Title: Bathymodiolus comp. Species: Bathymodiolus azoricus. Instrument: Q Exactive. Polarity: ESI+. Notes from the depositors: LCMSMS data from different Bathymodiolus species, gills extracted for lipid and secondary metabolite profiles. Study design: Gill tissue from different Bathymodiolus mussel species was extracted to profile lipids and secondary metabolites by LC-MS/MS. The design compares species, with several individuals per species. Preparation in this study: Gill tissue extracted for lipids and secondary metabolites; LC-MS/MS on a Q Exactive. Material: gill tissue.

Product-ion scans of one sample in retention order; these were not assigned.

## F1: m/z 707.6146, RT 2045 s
81.115 50
191.956 41
241.792 47
253.132 45
293.156 49
327.228 105
339.222 52
343.161 191
345.176 375
365.303 999
366.307 60
375.839 47
395.449 52
471.056 51

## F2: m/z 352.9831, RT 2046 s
57.071 43
69.071 37
83.086 42
84.960 820
95.086 31
102.971 139
274.979 31
317.126 61
319.142 157
321.209 302
337.153 32
339.220 999
340.224 31
352.984 35

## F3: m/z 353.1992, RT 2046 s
57.071 34
69.070 35
81.070 32
84.960 972
95.086 38
97.102 34
102.971 178
120.981 37
317.125 54
319.143 129
321.209 332
339.220 999
340.223 71
353.199 719

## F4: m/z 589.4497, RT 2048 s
66.996 51
95.086 32
217.195 48
235.205 52
301.131 80
319.143 149
321.209 302
323.244 48
324.245 95
325.240 70
332.165 30
333.157 316
334.159 49
339.220 999
340.224 88
341.254 93
342.256 186
343.253 140
357.230 188
360.266 45

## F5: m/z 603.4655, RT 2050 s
321.209 335
339.220 999
340.223 81
345.154 66
347.174 173
349.172 39
357.231 154
365.184 40

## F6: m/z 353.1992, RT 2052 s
84.960 999
102.971 121
319.143 44
321.209 80
339.220 258
353.199 699

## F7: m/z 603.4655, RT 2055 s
66.959 45
321.209 345
339.220 999
340.224 75
345.161 66
347.174 199
348.176 56
349.172 45
357.231 163

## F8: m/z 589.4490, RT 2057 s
66.993 53
69.070 41
217.195 74
235.206 67
301.131 107
319.142 243
321.209 328
322.214 49
323.244 43
324.246 66
325.243 41
333.157 415
334.160 61
339.220 999
340.224 98
341.253 84
342.254 132
343.251 117
357.230 167
360.269 40

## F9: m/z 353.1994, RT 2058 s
57.071 30
84.960 999
102.971 170
120.981 41
317.126 48
319.143 118
321.209 160
339.220 485
340.223 43
353.199 699

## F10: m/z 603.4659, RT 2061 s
321.209 297
339.220 999
340.224 88
345.161 66
347.174 233
348.176 39
349.172 35
357.232 173
365.184 63
527.184 32

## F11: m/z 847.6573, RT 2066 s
86.097 35
184.073 252
435.324 999
436.326 121

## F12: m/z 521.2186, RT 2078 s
89.060 32
91.058 58
97.101 31
104.107 106
167.056 57
184.073 146
228.978 185
246.989 73
299.062 83
301.060 90
311.189 155
340.797 31
343.161 87
345.177 370
346.181 35
347.174 125
349.172 162
363.186 30
364.779 33
366.777 35
391.157 64
429.171 111
441.355 83
447.182 999
448.185 110
465.191 184
521.214 34

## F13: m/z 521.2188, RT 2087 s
69.071 39
81.070 30
91.058 68
95.086 33
97.101 30
104.107 89
167.055 79
172.952 69
184.073 123
210.968 34
228.978 214
246.989 98
299.062 90
300.063 38
301.060 93
311.189 192
329.201 36
338.800 33
343.161 116
345.178 379
346.181 32
347.176 155
349.171 160
362.781 38
363.187 33
364.780 34
366.778 61
391.157 86
429.170 153
441.356 80
447.182 999
448.186 96
465.192 211
521.218 55

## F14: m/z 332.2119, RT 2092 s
57.071 24
95.086 19
98.984 260
174.939 20
176.989 20
180.864 27
241.867 18
242.863 49
258.877 45
259.878 114
260.875 363
268.263 75
269.266 175
270.270 605
271.272 57
285.856 42
286.854 124
302.867 35
303.867 130
304.864 403
332.212 999

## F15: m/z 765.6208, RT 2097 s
90.977 40
184.073 175
381.297 999
382.303 38
407.313 906
408.315 62
460.154 33
760.936 35

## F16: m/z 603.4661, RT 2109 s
59.050 43
83.086 49
97.101 42
245.227 38
321.209 464
339.220 999
340.223 59
345.154 138
347.174 238
357.231 126
365.183 54
373.207 48
375.204 38

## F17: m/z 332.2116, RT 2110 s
69.070 19
81.070 19
98.985 234
174.939 20
176.989 21
180.863 25
242.864 56
258.877 50
259.878 113
260.875 352
268.263 72
269.267 169
270.270 601
271.273 56
285.857 45
286.854 121
302.867 27
303.867 137
304.865 404
332.212 999

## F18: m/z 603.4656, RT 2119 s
69.070 31
321.141 55
321.210 530
322.213 57
339.221 999
340.222 74
343.160 31
345.157 163
347.174 233
357.232 98

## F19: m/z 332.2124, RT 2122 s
57.071 17
67.018 22
81.070 26
91.055 20
95.086 27
98.985 230
109.102 19
121.102 23
135.117 19
174.939 20
176.989 21
180.864 21
241.867 20
242.864 58
258.878 47
259.877 105
260.875 382
268.263 70
269.267 156
270.270 548
271.272 65
285.857 46
286.854 129
302.866 28
303.868 144
304.865 443
332.213 999

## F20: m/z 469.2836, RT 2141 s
349.241 999
350.244 114
367.252 867
368.255 95
385.262 57
423.279 50

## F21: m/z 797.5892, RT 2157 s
149.023 34
184.074 83
301.140 217
407.314 30
413.266 999
414.270 111

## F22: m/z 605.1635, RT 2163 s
83.086 35
97.101 31
369.175 47
371.192 96
373.208 999
374.212 305
375.205 855
376.207 406
377.203 855
378.207 96
391.218 123
393.215 110
394.220 44
395.215 100
415.215 33
503.141 32
505.147 30
521.140 45
529.149 82
546.160 35
547.158 193

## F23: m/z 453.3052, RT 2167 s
59.050 42
69.071 30
83.086 34
97.102 34
143.019 35
161.029 999
162.031 75
179.040 55
311.258 42
312.260 33
333.260 49
351.274 225
352.276 39
367.320 49
369.285 453
370.287 72
377.192 56
378.207 33
379.206 73
387.295 50

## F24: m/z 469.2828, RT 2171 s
349.240 506
350.244 50
367.252 999
368.255 111
385.262 159

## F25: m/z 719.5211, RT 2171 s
59.050 44
97.101 30
301.140 193
371.190 42
373.203 49
374.211 34
375.205 244
393.298 35
413.266 999
414.269 102
474.161 32
709.488 42

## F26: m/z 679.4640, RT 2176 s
81.070 37
95.086 57
109.102 41
136.062 54
305.249 38
307.263 65
353.182 135
369.176 123
371.192 999
372.196 120
373.189 191
679.460 634

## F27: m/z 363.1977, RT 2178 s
57.071 24
66.993 27
69.070 20
81.070 16
89.060 24
90.948 20
90.977 21
95.086 16
183.011 16
227.036 15
237.057 40
238.065 19
255.068 19
266.248 142
272.874 17
297.064 26
302.224 124
311.146 16
331.247 202
332.250 23
336.803 44
349.259 383
350.261 49
359.166 81
361.182 498
363.198 999

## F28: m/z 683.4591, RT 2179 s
66.909 42
67.055 33
81.070 48
95.086 77
109.101 41
195.001 31
307.262 63
353.241 33
356.181 44
357.178 79
372.177 42
373.183 201
374.192 347
375.188 999
376.192 94

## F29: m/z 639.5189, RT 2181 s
331.247 393
332.250 71
349.259 999
350.260 123
353.242 60
367.269 957
368.272 114
371.191 71
373.193 56
385.280 150

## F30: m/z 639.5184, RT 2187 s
331.247 352
332.250 40
349.258 714
350.260 91
353.241 42
367.269 999
368.271 101
371.193 46
385.279 138

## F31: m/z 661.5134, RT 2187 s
59.050 74
69.071 41
89.060 42
184.073 40
347.225 39
351.215 66
353.242 999
354.246 85
373.184 34
375.188 177

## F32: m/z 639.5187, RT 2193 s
331.247 342
332.248 39
349.258 776
350.261 101
353.243 43
367.269 999
368.271 127
385.279 162

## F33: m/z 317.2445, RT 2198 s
66.975 89
66.979 38
69.070 66
83.086 31
97.102 36
178.866 64
226.843 36
240.866 160
256.227 564
258.877 999
259.878 100
284.856 224
288.844 267
302.867 805
303.868 88
315.130 82

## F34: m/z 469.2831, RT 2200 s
57.070 39
59.049 37
62.060 55
71.085 31
75.045 48
89.059 33
101.060 49
296.323 41
347.226 55
349.241 999
350.245 108
367.252 924
368.255 100
371.193 56
385.262 75
423.278 51

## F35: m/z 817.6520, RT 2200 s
66.957 37
66.961 130
86.097 36
184.073 524
371.192 99
407.313 999
408.318 94
433.329 783
434.332 132

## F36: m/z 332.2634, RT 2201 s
77.009 38
98.985 505
176.990 31
242.865 94
258.878 38
259.878 153
260.875 472
268.264 88
269.267 185
270.270 999
271.274 98
285.856 43
286.856 129
303.868 209
304.865 614

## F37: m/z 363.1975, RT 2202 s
72.938 21
81.070 17
90.948 33
130.979 20
142.979 16
151.020 16
162.968 18
165.036 24
170.973 17
179.051 30
183.010 32
193.068 22
199.004 29
201.021 29
205.067 17
213.021 17
219.082 18
223.042 16
227.037 17
233.098 16
237.056 34
238.064 18
266.248 91
289.160 36
297.063 20
302.224 86
331.247 220
332.248 28
336.803 21
349.258 401
350.260 45
359.166 68
361.182 520
363.198 999

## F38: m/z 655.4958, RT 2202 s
347.225 999
348.229 72
365.236 120
371.193 70
372.196 45
373.189 214
374.191 37

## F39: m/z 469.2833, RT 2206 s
57.069 40
62.060 42
69.069 49
71.085 37
75.043 33
83.085 41
97.100 30
347.225 164
349.241 999
350.244 106
365.237 31
367.252 893
368.255 93
385.262 62
423.279 53

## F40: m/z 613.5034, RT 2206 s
57.071 47
59.050 68
69.071 34
89.060 42
331.246 304
332.252 36
349.258 518
350.262 70
367.269 999
368.271 155
371.189 38
385.280 164
